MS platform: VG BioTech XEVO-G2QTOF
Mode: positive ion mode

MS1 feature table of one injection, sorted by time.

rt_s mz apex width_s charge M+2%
342 439.283 7.6e2 3 - -
342 647.384 5.8e2 1 - -
342 535.250 5.7e2 1 - -
342 170.089 1.2e3 4 - -
342 541.251 7.9e2 1 - -
342 467.242 1.4e3 4 - -
342 501.327 1.1e3 1 - -
342 805.327 1.1e3 1 - -
342 549.323 6.4e2 4 1 -
342 299.165 1.5e3 2 1 -
342 1235.553 7.2e2 1 - -
342 281.153 6.0e2 3 - -
343 653.337 1.4e3 1 - -
343 171.100 1.3e3 2 - -
343 467.235 9.9e2 3 - -
343 1270.657 9.7e2 2 - -
343 1087.466 7.3e2 1 1 -
343 449.233 1.1e3 4 1 -
343 459.312 1.1e3 1 1 -
343 826.424 6.8e2 1 - -
343 1007.503 1.2e3 2 - -
343 769.415 9.1e2 2 - -
343 828.443 6.7e2 5 - -
343 1351.650 6.7e2 3 - -
343 827.453 6.5e2 1 - -
343 451.240 6.1e2 3 - -
343 731.360 5.5e2 0 - -
343 1333.579 5.4e2 3 - -
343 750.391 1.2e3 3 - -
343 1251.630 1.0e3 2 1 31
343 253.200 9.6e2 3 1 -
343 812.436 8.7e2 1 - -
343 281.224 6.8e2 1 - -
343 785.394 6.7e2 1 - -
343 1333.624 5.7e2 1 - -
343 805.356 1.3e3 3 1 22
343 750.366 1.3e3 3 1 -
343 519.331 1.2e3 3 - -
343 1498.749 7.9e2 2 1 -
343 551.287 7.4e2 4 - -
343 1497.778 7.3e2 1 - -
343 187.093 6.7e2 3 - -
343 654.335 6.3e2 3 - -
343 635.331 5.5e2 2 - -
343 253.195 1.6e3 3 1 -
343 487.266 9.9e2 3 - -
343 1497.723 8.2e2 1 1 46
343 1270.673 7.5e2 2 - -
343 259.206 7.2e2 2 - -
343 1270.611 6.5e2 2 1 -
343 812.459 1.3e3 3 - -
343 237.165 8.9e2 2 - -
343 251.170 6.4e2 2 - -
343 691.371 5.6e2 3 - -
345 1351.612 1.8e3 3 1 -
345 231.050 1.1e3 3 - -
345 171.102 1.1e3 2 - -
345 784.386 9.6e2 2 - -
345 187.096 9.5e2 3 - -
345 253.190 9.5e2 2 - -
345 1333.605 8.1e2 2 1 -
345 567.217 6.6e2 3 - -
345 290.085 6.5e2 4 - -
345 256.212 5.5e2 3 - -
345 851.464 5.5e2 2 - -
345 653.328 1.5e3 2 - -
345 813.443 6.6e2 3 1 -
345 551.294 5.8e2 3 - -
345 451.247 6.8e2 1 - -
345 826.410 6.2e2 3 - -
345 170.085 6.2e2 1 - -
345 749.355 1.2e3 1 - -
345 785.410 1.2e3 1 - -
345 251.181 8.9e2 1 - -
345 567.231 9.0e2 1 - -
346 519.339 6.6e2 1 - -
346 302.221 6.3e2 3 - -
346 463.270 8.1e2 3 - -
346 253.194 7.7e2 1 - -
346 111.019 7.6e2 5 - -
346 576.300 6.6e2 1 - -
346 229.182 5.9e2 4 - -
346 519.326 5.5e2 1 - -
346 249.185 1.6e3 3 - -
346 287.238 7.5e2 1 - -
346 590.279 1.8e3 3 1 -
346 203.179 1.6e3 3 - -
346 158.961 5.6e2 2 - -
347 253.198 7.1e2 2 - -
347 235.210 1.0e3 1 - -
347 255.212 1.5e3 2 - -
347 519.331 9.3e2 2 1 -
347 460.316 6.1e2 2 - -
347 689.346 7.6e2 1 - -
347 634.387 6.6e2 1 - -
347 149.132 6.1e2 3 - -
347 231.050 1.2e3 3 - -
347 519.340 1.0e3 1 - -
347 275.203 6.4e2 3 - -
347 133.100 6.6e2 2 - -
347 634.379 5.8e2 1 - -
348 217.195 1.8e3 3 1 -
348 550.226 6.1e2 0 - -
348 287.238 1.6e3 3 1 -
348 235.206 1.5e3 3 - -
348 175.149 9.4e2 4 - -
348 305.249 1.0e3 2 1 -
348 147.117 8.1e2 3 - -
348 303.232 5.6e2 3 - -
348 705.350 1.5e3 2 1 -
348 269.227 1.3e3 3 - -
348 443.311 8.7e2 1 - -
348 440.289 8.1e2 1 - -
348 1333.588 6.1e2 1 - -
348 425.294 6.4e2 2 - -
348 1352.587 6.2e2 1 - -
348 765.375 1.2e3 1 1 -
348 1333.634 6.7e2 2 - -
348 143.106 6.1e2 2 - -
348 153.128 5.5e2 2 - -
348 177.054 9.8e2 4 - -
348 365.142 7.9e2 3 - -
348 339.110 6.4e2 2 - -
349 551.227 1.0e3 1 1 -
349 273.220 6.5e2 0 - -
349 1351.615 1.3e3 2 1 36
349 765.360 9.9e2 1 - -
349 501.317 6.9e2 0 - -
349 305.239 6.3e2 1 - -
349 766.374 6.5e2 1 - -
349 1334.637 6.1e2 2 1 -
349 171.101 1.2e3 2 - -
349 765.395 6.7e2 1 - -
349 440.295 6.1e2 1 - -
349 534.209 9.7e2 2 - -
349 471.270 7.1e2 1 - -
350 1134.462 1.5e3 1 - -
350 405.288 6.0e2 1 - -
350 1352.633 5.9e2 1 - -
350 1116.436 8.6e2 2 - -
350 955.513 5.5e2 1 - -
350 513.196 1.8e3 4 1 -
350 1098.431 1.2e3 1 1 -
350 265.162 9.3e2 1 1 -
350 1092.516 6.9e2 1 - -
350 434.241 1.9e3 4 - -
350 1115.434 1.6e3 3 1 -
350 1152.431 1.1e3 1 - -
350 442.304 8.6e2 2 - -
350 1055.511 8.2e2 2 - -
350 1000.460 8.7e2 3 - -
350 1018.469 1.4e3 4 - -
351 1097.425 1.7e3 3 1 -
351 416.234 1.2e3 2 - -
351 1153.473 1.0e3 2 - -
351 265.159 8.6e2 3 - -
351 107.085 7.6e2 6 - -
351 973.519 7.4e2 2 1 -
351 171.094 7.0e2 1 - -
351 767.374 5.6e2 1 - -
351 999.458 1.2e3 2 - -
351 151.075 7.2e2 6 - -
351 991.553 6.3e2 1 - -
351 937.514 6.5e2 1 - -
351 514.195 5.8e2 2 - -
351 488.271 1.3e3 1 - -
351 1073.537 7.9e2 1 - -
351 382.142 7.6e2 2 - -
351 425.306 6.7e2 1 - -
351 735.311 1.2e3 2 - -
351 301.181 1.1e3 1 - -
351 973.536 8.6e2 0 - -
351 630.309 6.5e2 1 - -
351 1154.464 5.7e2 2 - -
351 1073.504 1.7e3 5 - -
351 1055.484 1.4e3 1 - -
351 416.230 9.3e2 2 - -
351 612.283 6.8e2 4 - -
351 471.264 6.6e2 1 - -
351 1173.454 6.1e2 2 - -
351 283.170 1.8e3 7 - -
351 1153.456 1.5e3 2 - -
351 1116.432 8.0e2 2 - -
351 937.495 7.0e2 1 - -
351 453.255 6.4e2 1 - -
352 265.154 6.2e2 1 - -
352 1351.620 6.2e2 2 - -
352 1036.501 1.0e3 1 - -
352 1074.505 6.5e2 3 - -
352 735.297 9.9e2 2 - -
352 973.545 6.7e2 1 - -
352 488.273 1.4e3 7 - -
352 570.232 1.3e3 6 - -
352 602.267 9.6e2 2 - -
352 1173.495 6.5e2 3 - -
352 425.306 5.5e2 1 - -
352 1173.468 1.0e3 1 - -
352 1037.486 8.8e2 1 1 -
352 265.156 5.8e2 1 - -
353 124.083 6.6e2 6 - -
353 1018.482 6.7e2 0 1 -
353 1152.484 1.0e3 1 1 -
353 735.307 8.8e2 3 1 -
353 442.305 6.1e2 2 1 -
353 630.289 5.8e2 3 - -
353 973.518 5.5e2 1 - -
353 1055.477 1.0e3 1 1 -
353 449.232 1.0e3 2 - -
353 525.274 5.9e2 1 - -
353 1152.432 1.0e3 1 - -
353 623.194 7.0e2 1 - -
353 1135.443 6.9e2 1 - -
353 630.297 6.5e2 3 - -
354 1133.474 7.6e2 1 - -
354 1092.515 6.3e2 1 - -
354 423.287 1.3e3 2 1 -
354 470.271 8.1e2 1 - -
354 525.267 7.7e2 3 1 -
354 423.282 1.1e3 1 - -
354 1054.466 7.8e2 1 - -
354 217.194 6.2e2 3 1 -
354 735.298 5.5e2 1 - -
355 1151.435 9.5e2 1 - -
355 1153.472 6.2e2 2 - -
355 407.293 5.8e2 1 - -
355 177.055 5.7e2 2 - -
355 602.265 8.5e2 2 1 -
355 415.226 7.4e2 1 - -
355 733.374 5.8e2 1 - -
355 303.233 7.4e2 3 - -
355 147.117 5.7e2 1 - -
355 550.218 7.9e2 2 - -
355 1133.444 7.5e2 1 - -
356 535.290 1.1e3 2 - -
356 158.960 5.7e2 1 - -
356 1071.476 6.7e2 1 - -
357 177.055 7.0e2 2 - -
357 301.176 6.9e2 1 - -
357 301.216 1.1e3 3 1 -
357 203.180 5.8e2 2 - -
357 283.166 6.0e2 1 - -
357 531.209 1.2e3 2 - -
357 470.256 5.8e2 1 - -
358 453.263 6.7e2 2 - -
358 457.294 5.6e2 1 - -
358 283.170 6.5e2 1 1 -
359 600.299 5.6e2 2 - -
359 201.164 6.0e2 6 - -
359 217.195 6.6e2 4 - -
359 177.054 7.1e2 2 - -
359 459.310 1.3e3 4 - -
359 423.249 6.3e2 2 - -
360 535.289 5.8e2 1 - -
360 423.288 1.6e3 4 - -
360 259.206 1.1e3 3 1 -
360 405.279 8.4e2 4 - -
360 707.362 9.0e2 3 - -
360 424.292 5.6e2 3 - -
361 443.314 9.0e2 2 1 -
361 407.292 5.9e2 1 1 -
361 691.371 7.5e2 2 1 -
361 520.283 6.0e2 1 1 -
361 673.361 5.4e2 1 - -
361 690.366 5.4e2 1 - -
361 425.305 8.0e2 2 - -
361 548.322 1.4e3 3 - -
361 299.164 1.1e3 3 - -
362 407.293 6.5e2 1 - -
362 1006.523 6.0e2 2 - -
362 546.304 5.8e2 2 - -
362 486.257 1.2e3 2 1 -
362 281.157 8.9e2 1 - -
362 449.231 6.3e2 2 - -
362 535.295 5.5e2 2 - -
362 548.328 1.1e3 1 - -
362 1005.523 8.4e2 2 - -
362 281.153 8.3e2 3 - -
362 749.399 6.7e2 1 - -
362 425.305 5.7e2 2 - -
362 609.265 5.7e2 3 - -
363 303.233 8.4e2 2 - -
363 749.375 1.1e3 3 - -
363 211.133 8.8e2 3 1 -
363 423.290 1.4e3 3 - -
364 548.316 6.3e2 1 - -
365 301.215 1.3e3 6 - -
366 535.236 9.2e2 3 - -
366 535.250 5.9e2 1 - -
366 535.291 9.0e2 2 1 13
366 305.244 6.3e2 2 - -
368 271.243 6.4e2 3 - -
368 203.180 5.5e2 2 - -
368 441.304 1.3e3 1 - -
368 609.272 7.6e2 1 - -
368 469.256 6.0e2 2 - -
368 177.055 5.6e2 2 - -
369 283.170 6.7e2 2 - -
369 549.220 7.6e2 1 - -
369 305.246 6.1e2 1 - -
370 203.179 7.2e2 3 - -
370 570.247 5.8e2 3 - -
370 707.363 6.9e2 1 - -
370 551.228 1.4e3 1 - -
370 423.290 1.1e3 2 - -
371 303.234 9.0e2 1 1 -
371 397.130 6.3e2 3 - -
371 551.234 1.5e3 2 1 -
371 459.309 7.2e2 1 1 -
371 569.242 1.9e3 2 - -
371 549.273 6.0e2 1 - -
371 303.230 7.7e2 3 - -
371 301.215 1.7e3 3 - -
371 423.285 8.6e2 1 - -
371 226.180 6.3e2 2 - -
372 569.237 1.6e3 3 - -
372 550.213 8.8e2 0 - -
372 535.238 7.0e2 1 - -
372 549.264 8.4e2 2 - -
372 550.220 6.9e2 1 - -
372 535.245 5.6e2 1 - -
373 549.272 8.4e2 1 - -
373 423.294 6.5e2 1 - -
373 437.267 6.3e2 4 - -
373 535.236 1.3e3 1 1 -
373 443.319 1.2e3 1 - -
373 485.251 6.2e2 1 - -
373 425.303 1.1e3 3 - -
373 407.292 7.6e2 5 - -
373 549.220 1.2e3 1 - -
373 690.371 7.7e2 2 - -
374 533.220 8.9e2 5 - -
374 425.308 7.9e2 1 - -
374 485.250 6.5e2 2 - -
374 552.236 1.6e3 3 1 -
374 472.285 6.9e2 1 - -
374 123.080 1.6e3 4 - -
374 453.265 9.3e2 3 1 -
374 1138.495 6.9e2 2 1 -
374 267.174 5.7e2 3 - -
374 288.240 5.6e2 5 - -
374 125.096 1.9e3 4 - -
374 1137.478 1.5e3 3 1 30
374 435.252 1.5e3 3 - -
376 535.295 6.5e2 4 - -
376 1057.513 9.9e2 3 1 32
376 453.255 6.3e2 2 - -
376 243.210 8.2e2 3 - -
376 472.279 7.2e2 4 - -
377 421.236 5.7e2 3 - -
377 553.244 8.6e2 2 - -
377 411.325 8.5e2 3 - -
377 261.222 1.6e3 2 - -
377 329.247 1.5e3 2 - -
377 549.218 1.1e3 2 1 -
377 547.199 8.8e2 2 1 -
378 471.277 9.0e2 1 - -
378 311.237 1.2e3 3 - -
378 423.287 7.8e2 3 - -
379 708.372 1.1e3 3 - -
379 549.211 8.2e2 1 - -
379 505.186 6.9e2 3 - -
379 551.236 8.2e2 3 - -
379 547.196 5.7e2 1 - -
379 535.237 1.4e3 1 1 -
379 301.216 5.8e2 2 - -
379 437.267 9.5e2 2 1 -
380 455.279 1.1e3 3 - -
380 473.288 6.7e2 2 - -
381 393.226 5.7e2 2 - -
381 506.310 9.3e2 2 - -
381 435.252 6.2e2 1 - -
381 534.341 1.4e3 2 - -
381 977.563 7.4e2 2 - -
382 471.271 1.2e3 3 1 -
382 691.374 6.1e2 3 1 -
382 454.261 5.8e2 1 - -
382 287.234 8.3e2 1 - -
383 504.298 1.2e3 0 - -
383 269.226 8.3e2 2 1 -
383 532.321 1.0e3 1 - -
383 453.270 9.1e2 0 - -
383 532.336 8.5e2 1 - -
383 505.300 7.3e2 1 - -
383 452.251 1.0e3 1 - -
384 532.327 1.6e3 4 1 -
384 470.262 1.3e3 2 1 -
384 516.218 6.3e2 1 - -
384 453.261 5.6e2 2 - -
384 525.225 1.0e3 3 1 15
384 990.547 8.5e2 1 - -
384 433.237 1.3e3 2 - -
384 1011.481 8.1e2 1 1 -
384 991.565 6.8e2 1 - -
384 139.075 1.5e3 3 1 -
384 167.070 8.0e2 2 - -
385 990.560 1.0e3 1 - -
385 287.238 1.0e3 2 - -
385 1011.495 7.3e2 2 - -
385 286.190 7.6e2 3 - -
385 516.211 1.2e3 1 1 10
